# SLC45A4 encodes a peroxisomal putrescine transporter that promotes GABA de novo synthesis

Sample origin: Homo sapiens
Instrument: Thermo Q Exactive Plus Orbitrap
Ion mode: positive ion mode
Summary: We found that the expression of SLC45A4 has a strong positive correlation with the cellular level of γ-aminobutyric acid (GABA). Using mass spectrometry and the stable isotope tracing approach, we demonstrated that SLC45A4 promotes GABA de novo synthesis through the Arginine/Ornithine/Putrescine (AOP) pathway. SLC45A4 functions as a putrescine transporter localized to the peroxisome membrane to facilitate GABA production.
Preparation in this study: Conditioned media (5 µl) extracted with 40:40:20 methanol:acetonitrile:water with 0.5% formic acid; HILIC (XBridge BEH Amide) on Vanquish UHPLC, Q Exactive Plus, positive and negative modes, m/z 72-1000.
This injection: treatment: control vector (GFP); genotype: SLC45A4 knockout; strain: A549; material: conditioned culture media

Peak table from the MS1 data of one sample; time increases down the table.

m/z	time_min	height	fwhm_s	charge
335.181	1.68	5.6e4	114	-
540.890	1.68	5.0e4	2	-
107.967	1.74	1.9e5	32	-
598.914	1.74	4.0e4	2	-
282.119	1.76	4.0e4	32	-
269.016	1.79	1.2e5	20	-
163.983	1.79	4.1e4	17	-
254.005	1.80	1.6e5	21	-
232.023	1.81	8.6e4	22	-
365.136	1.82	1.8e5	91	-
366.139	1.85	4.3e4	21	-
247.034	1.87	1.2e5	18	-
264.061	1.87	1.0e5	21	-
571.932	1.88	1.7e5	1	-
120.056	1.90	4.7e4	33	-
264.144	1.91	5.4e4	13	-
270.073	1.91	4.8e4	15	-
249.050	1.92	1.9e5	91	-
259.154	1.92	1.5e5	94	-
406.280	1.92	1.1e5	15	-
299.110	1.92	1.1e5	94	-
309.227	1.92	8.8e4	33	-
207.159	1.92	8.1e4	17	-
259.105	1.92	7.7e4	18	-
185.081	1.92	7.3e4	44	-
304.300	1.92	6.0e4	9	-
438.379	1.92	5.7e4	21	-
301.056	1.92	5.7e4	19	-
210.041	1.92	5.4e4	15	-
399.178	1.92	4.9e4	27	-
488.395	1.92	4.6e4	28	-
267.172	1.92	4.5e4	20	-
393.298	1.92	4.1e4	20	-
308.280	1.93	1.2e5	38	-
279.074	1.93	1.0e5	16	-
237.144	1.93	9.3e4	14	-
287.100	1.93	7.6e4	15	-
203.092	1.93	7.6e4	28	-
326.254	1.93	7.4e4	32	-
166.098	1.93	7.0e4	17	-
129.018	1.93	6.2e4	26	-
282.191	1.93	5.8e4	21	-
115.095	1.93	5.5e4	8	-
220.118	1.93	5.4e4	16	-
270.279	1.93	5.4e4	34	-
205.143	1.93	4.8e4	33	-
182.139	1.93	4.2e4	99	-
278.212	1.93	4.1e4	15	-
337.105	1.93	2.1e5	90	1
385.090	1.93	1.8e5	19	1
296.100	1.93	1.8e5	16	-
281.171	1.93	1.4e5	13	-
131.118	1.93	1.2e5	17	-
284.331	1.93	1.1e5	7	-
325.197	1.93	1.1e5	12	-
402.117	1.93	1.1e5	16	-
194.154	1.93	9.6e4	17	-
368.425	1.93	8.9e4	9	-
157.050	1.93	8.8e4	39	-
117.091	1.93	7.6e4	17	-
238.180	1.93	7.3e4	26	-
164.079	1.93	7.0e4	41	-
310.222	1.93	6.1e4	230	-
199.073	1.93	6.0e4	17	-
394.353	1.93	5.6e4	21	-
400.254	1.93	4.4e4	20	-
204.102	1.93	4.2e4	18	-
284.185	1.93	4.2e4	19	-
240.087	1.93	4.0e4	11	-
316.321	1.93	3.9e4	17	-
256.264	1.93	3.9e4	26	-
214.036	1.93	3.8e4	11	-
243.064	1.94	8.2e4	8	-
242.284	1.94	7.2e4	8	-
101.060	1.94	6.3e4	23	-
350.327	1.94	4.9e4	17	-
306.264	1.94	4.5e4	14	-
210.185	1.94	4.4e4	16	-
386.074	1.94	4.3e4	9	-
268.176	1.94	3.9e4	33	-
194.147	1.95	6.5e4	15	-
192.138	1.95	5.4e4	22	-
148.097	1.95	1.5e5	7	-
192.123	1.95	9.0e4	7	-
392.265	1.95	7.6e4	13	-
82.053	1.95	6.0e4	220	-
172.097	1.95	5.4e4	14	-
237.169	1.95	4.1e4	10	-
160.062	1.96	1.7e5	7	-
103.087	1.96	1.4e5	8	-
267.195	1.96	5.7e4	23	-
238.165	1.96	5.3e4	79	-
193.002	1.96	2.0e5	7	-
226.034	1.96	1.4e5	6	-
170.118	1.96	1.0e5	15	-
207.018	1.96	1.0e5	5	-
214.984	1.96	7.8e4	6	-
327.141	1.96	6.9e4	6	-
291.253	1.96	5.2e4	16	-
322.186	1.96	5.0e4	7	-
403.101	1.96	4.9e4	20	-
181.134	1.96	4.6e4	19	-
130.061	1.96	4.3e4	8	-
240.196	1.96	4.3e4	18	-
396.128	1.96	4.3e4	4	-
184.133	1.96	4.1e4	20	-
482.405	1.96	4.1e4	89	-
182.118	1.97	1.3e5	9	-
214.253	1.97	1.2e5	6	-
230.140	1.97	1.0e5	6	-
246.243	1.97	9.6e4	6	-
221.078	1.97	8.6e4	7	-
223.154	1.97	8.4e4	7	-
194.998	1.97	8.4e4	6	-
369.224	1.97	7.7e4	10	-
293.196	1.97	4.4e4	22	-
302.090	1.97	3.7e4	5	-
195.114	1.98	1.2e5	13	-
272.295	1.98	5.1e4	4	-
241.095	1.98	5.1e4	17	-
168.138	1.98	5.0e4	16	-
289.162	1.98	4.7e4	4	-
152.107	1.98	1.9e5	5	-
200.201	1.98	1.7e5	4	-
335.106	1.98	1.6e5	4	-
358.207	1.98	1.5e5	5	-
548.364	1.98	1.4e5	4	-
703.575	1.98	1.4e5	4	1
592.391	1.98	1.3e5	4	-
504.338	1.98	1.3e5	4	-
237.196	1.98	1.3e5	18	-
290.269	1.98	1.2e5	5	-
304.285	1.98	1.2e5	7	-
460.312	1.98	1.2e5	5	-
415.278	1.98	1.2e5	4	-
719.466	1.98	1.1e5	3	-
760.585	1.98	1.1e5	4	1
416.286	1.98	1.1e5	4	-
741.479	1.98	1.1e5	4	2
675.440	1.98	1.0e5	4	2
182.081	1.98	9.3e4	5	-
267.180	1.98	9.2e4	5	-
636.417	1.98	9.2e4	4	-
355.233	1.98	8.6e4	4	-
174.149	1.98	8.6e4	4	-
178.986	1.98	7.4e4	6	-
327.201	1.98	6.8e4	4	-
631.414	1.98	6.4e4	4	-
372.259	1.98	6.3e4	4	-
198.185	1.98	6.2e4	15	-
413.250	1.98	5.6e4	8	-
210.113	1.98	5.5e4	2	-
179.128	1.98	5.4e4	9	-
325.121	1.98	5.1e4	3	-
198.149	1.98	5.0e4	10	-
207.124	1.98	4.9e4	89	-
252.207	1.98	4.9e4	3	-
300.290	1.98	4.8e4	2	-
258.279	1.98	4.8e4	2	-
236.165	1.98	4.8e4	3	-
241.116	1.98	4.7e4	11	-
209.129	1.98	4.7e4	22	-
326.217	1.98	4.6e4	11	-
648.380	1.99	2.1e5	4	-
516.302	1.99	2.1e5	4	1
314.181	1.99	2.1e5	4	-
291.116	1.99	2.1e5	4	-
399.250	1.99	1.8e5	20	2
652.412	1.99	1.8e5	4	-
351.213	1.99	1.8e5	4	-
270.155	1.99	1.7e5	6	-
297.217	1.99	1.7e5	4	-
472.276	1.99	1.6e5	5	-
160.043	1.99	1.6e5	4	-
377.233	1.99	1.5e5	4	2
522.356	1.99	1.3e5	4	-
328.212	1.99	1.2e5	4	-
219.174	1.99	1.2e5	5	-
521.337	1.99	1.1e5	4	-
226.129	1.99	1.1e5	5	-
294.207	1.99	1.1e5	14	-
459.304	1.99	1.0e5	4	-
437.291	1.99	1.0e5	4	-
155.118	1.99	1.0e5	5	-
402.234	1.99	9.9e4	4	-
395.239	1.99	9.8e4	4	-
321.131	1.99	9.7e4	4	-
401.263	1.99	9.5e4	4	-
697.955	1.99	9.3e4	2	-
736.433	1.99	9.1e4	4	-
357.236	1.99	9.0e4	4	-
653.425	1.99	9.0e4	3	2
272.258	1.99	9.0e4	5	-
763.492	1.99	8.8e4	4	2
191.092	1.99	8.6e4	4	-
393.265	1.99	8.6e4	4	-
481.317	1.99	8.3e4	4	-
349.122	1.99	8.3e4	3	-
680.443	1.99	8.1e4	4	-
200.237	1.99	8.1e4	5	-
326.196	1.99	7.9e4	4	-
305.158	1.99	7.6e4	6	-
235.118	1.99	7.4e4	5	-
308.185	1.99	7.2e4	4	-
785.505	1.99	7.0e4	4	2
357.088	1.99	6.7e4	4	-
253.128	1.99	6.5e4	5	-
227.176	1.99	6.4e4	4	-
788.616	1.99	5.9e4	3	-
724.469	1.99	5.9e4	4	-
282.207	1.99	5.8e4	5	-
176.071	1.99	5.8e4	3	-
299.149	1.99	5.8e4	4	-
780.458	1.99	5.5e4	3	-
179.118	1.99	5.3e4	20	-
807.518	1.99	5.2e4	3	2
86.061	1.99	5.2e4	45	-
251.176	1.99	5.0e4	3	-
126.092	1.99	4.9e4	8	-
140.046	1.99	4.6e4	14	-
490.286	1.99	4.6e4	3	-
186.185	1.99	4.2e4	9	-
245.136	1.99	4.1e4	5	-
230.248	1.99	2.0e5	4	-
138.091	1.99	1.8e5	8	-
301.205	1.99	1.6e5	5	-
158.190	1.99	1.4e5	4	-
207.144	1.99	1.1e5	4	-
201.196	1.99	1.0e5	4	-
150.055	1.99	8.9e4	4	-
126.066	1.99	8.8e4	5	-
124.076	1.99	7.7e4	11	-
144.175	1.99	7.5e4	4	-
209.139	1.99	5.7e4	15	-
185.129	1.99	4.9e4	16	-
146.060	1.99	4.8e4	3	-
88.040	1.99	4.8e4	20	-
439.265	1.99	4.7e4	3	-
156.138	2.00	2.2e5	5	-
230.079	2.00	2.0e5	7	-
261.131	2.00	1.7e5	6	-
692.406	2.00	1.7e5	4	-
157.170	2.00	1.0e5	18	-
696.438	2.00	9.6e4	4	-
719.968	2.00	8.6e4	4	-
168.102	2.00	8.3e4	12	-
201.976	2.00	7.1e4	23	-
139.087	2.00	6.5e4	17	-
167.118	2.00	6.5e4	8	-
465.286	2.00	6.1e4	5	-
740.464	2.00	5.9e4	3	-
263.121	2.00	5.6e4	2	-
423.275	2.00	5.5e4	4	-
182.190	2.00	5.5e4	4	-
332.183	2.00	5.4e4	4	-
153.103	2.00	5.3e4	27	-
240.181	2.00	5.2e4	23	-
225.196	2.00	4.1e4	109	-
156.113	2.00	4.1e4	3	-
552.911	2.00	1.9e5	1	-
209.103	2.00	1.7e5	7	-
477.310	2.00	1.2e5	4	-
275.110	2.00	8.7e4	19	-
225.030	2.00	8.1e4	8	-
368.254	2.00	6.3e4	4	-
141.102	2.00	6.1e4	11	-
84.056	2.00	6.0e4	5	-
253.191	2.00	5.5e4	18	-
186.113	2.00	4.2e4	28	-
231.084	2.01	1.4e5	17	-
421.260	2.01	1.2e5	4	2
697.454	2.01	1.1e5	4	-
561.332	2.01	6.8e4	4	-
446.260	2.01	6.6e4	6	-
503.330	2.01	6.6e4	2	-
340.197	2.01	5.4e4	7	-
437.792	2.01	5.2e4	3	-
156.102	2.01	4.8e4	18	-
155.154	2.01	4.2e4	12	-
107.967	2.01	2.1e5	18	-
428.249	2.01	1.2e5	5	-
443.273	2.01	1.0e5	4	-
296.171	2.01	1.0e5	5	-
172.058	2.01	9.6e4	7	-
184.003	2.01	9.6e4	8	-
384.223	2.01	6.9e4	5	-
649.384	2.01	6.8e4	4	-
347.083	2.01	5.9e4	3	-
211.181	2.01	4.9e4	6	-
172.170	2.01	4.7e4	7	-
353.091	2.01	4.5e4	3	-
178.022	2.01	3.9e4	2	-
187.058	2.01	3.7e4	22	-
177.112	2.02	5.7e4	30	-
163.100	2.03	6.6e4	10	-
205.033	2.03	3.7e4	3	-
226.180	2.04	1.6e5	13	-
576.911	2.04	4.3e4	1	-
266.174	2.05	4.0e4	4	-
95.025	2.06	3.8e4	25	-
244.191	2.06	8.9e4	10	-
182.032	2.07	1.6e5	73	-
203.223	2.07	7.5e4	27	-
158.013	2.07	5.9e4	71	-
166.052	2.08	8.7e4	71	-
210.019	2.08	3.8e4	27	-
152.203	2.08	3.8e4	19	-
146.165	2.09	1.4e5	39	-
177.038	2.09	5.4e4	29	-
225.072	2.09	6.7e4	70	-
167.049	2.10	1.1e5	70	-
146.081	2.10	4.0e4	10	-
124.024	2.10	4.8e4	70	-
185.021	2.11	6.0e4	70	-
184.057	2.11	4.8e4	24	-
127.123	2.12	4.5e4	134	-
200.034	2.13	9.9e4	64	-
176.139	2.13	1.6e5	65	-
219.110	2.13	5.9e4	64	-
262.982	2.13	4.2e4	59	-
301.056	2.14	4.8e4	69	-
242.053	2.14	4.3e4	23	-
597.912	2.15	2.2e5	5	1
538.881	2.15	1.6e5	2	-
579.908	2.15	1.3e5	2	-
573.936	2.15	1.0e5	3	-
588.959	2.15	9.0e4	2	-
595.935	2.15	6.2e4	6	-
488.395	2.15	4.5e4	123	-
166.055	2.16	3.9e4	38	-
253.044	2.17	7.5e4	37	-
115.123	2.19	9.1e4	18	-
585.360	2.20	4.4e4	12	-
216.028	2.21	3.7e4	11	-
180.978	2.22	6.5e4	63	-
584.357	2.24	2.0e5	12	2
540.331	2.24	1.5e5	12	2
650.396	2.24	1.5e5	15	1
672.409	2.24	1.4e5	16	-
496.304	2.24	8.8e4	13	-
474.291	2.24	6.9e4	14	-
629.386	2.24	5.1e4	15	-
452.278	2.24	4.0e4	6	-
606.370	2.25	2.1e5	13	2
562.344	2.25	1.8e5	13	2
518.318	2.25	1.4e5	13	2
239.978	2.25	6.0e4	64	-
133.983	2.26	1.2e5	61	-
222.005	2.26	1.9e5	64	-
694.422	2.26	9.3e4	16	2
672.911	2.26	7.9e4	16	-
716.435	2.26	7.0e4	14	-
628.383	2.27	1.7e5	17	2
650.898	2.27	9.7e4	17	-
197.968	2.27	4.7e4	64	-
496.806	2.27	4.2e4	7	-
183.062	2.28	5.0e4	72	-
184.046	2.28	5.0e4	67	-
673.412	2.29	3.7e4	10	-
167.093	2.31	1.4e5	7	-
716.936	2.32	5.0e4	16	-
134.060	2.34	5.5e4	8	-
588.959	2.36	1.2e5	2	-
595.935	2.36	1.1e5	2	-
199.039	2.36	9.0e4	70	-
258.030	2.36	5.2e4	63	-
366.140	2.36	3.9e4	64	-
218.034	2.36	3.8e4	60	-
120.056	2.40	4.3e4	82	-
595.934	2.41	1.4e5	2	-
248.170	2.44	5.6e4	85	-
595.934	2.45	2.0e5	2	-
588.959	2.45	1.9e5	2	-
619.882	2.45	1.9e5	2	-
550.915	2.45	9.2e4	2	-
540.890	2.45	8.4e4	4	-
612.941	2.45	5.9e4	5	-
573.911	2.45	5.2e4	5	-
478.860	2.45	4.8e4	5	-
738.448	2.45	4.7e4	14	-
512.895	2.45	4.2e4	4	-
555.890	2.45	8.1e4	6	-
256.014	2.45	7.8e4	5	-
577.872	2.45	4.9e4	4	-
284.186	2.45	3.8e4	10	-
167.082	2.51	7.0e4	12	-
89.054	2.53	5.3e4	72	-
140.068	2.53	4.9e4	64	-
150.055	2.54	1.8e5	8	-
101.108	2.54	4.3e4	10	-
184.057	2.57	4.7e4	36	-
540.890	2.65	8.8e4	4	-
478.860	2.65	8.2e4	4	-
619.882	2.66	2.0e5	3	1
555.890	2.66	1.2e5	1	-
550.915	2.66	1.2e5	2	-
612.941	2.66	9.9e4	3	1
256.014	2.66	9.9e4	4	-
573.911	2.66	7.0e4	2	-
567.942	2.66	6.7e4	3	-
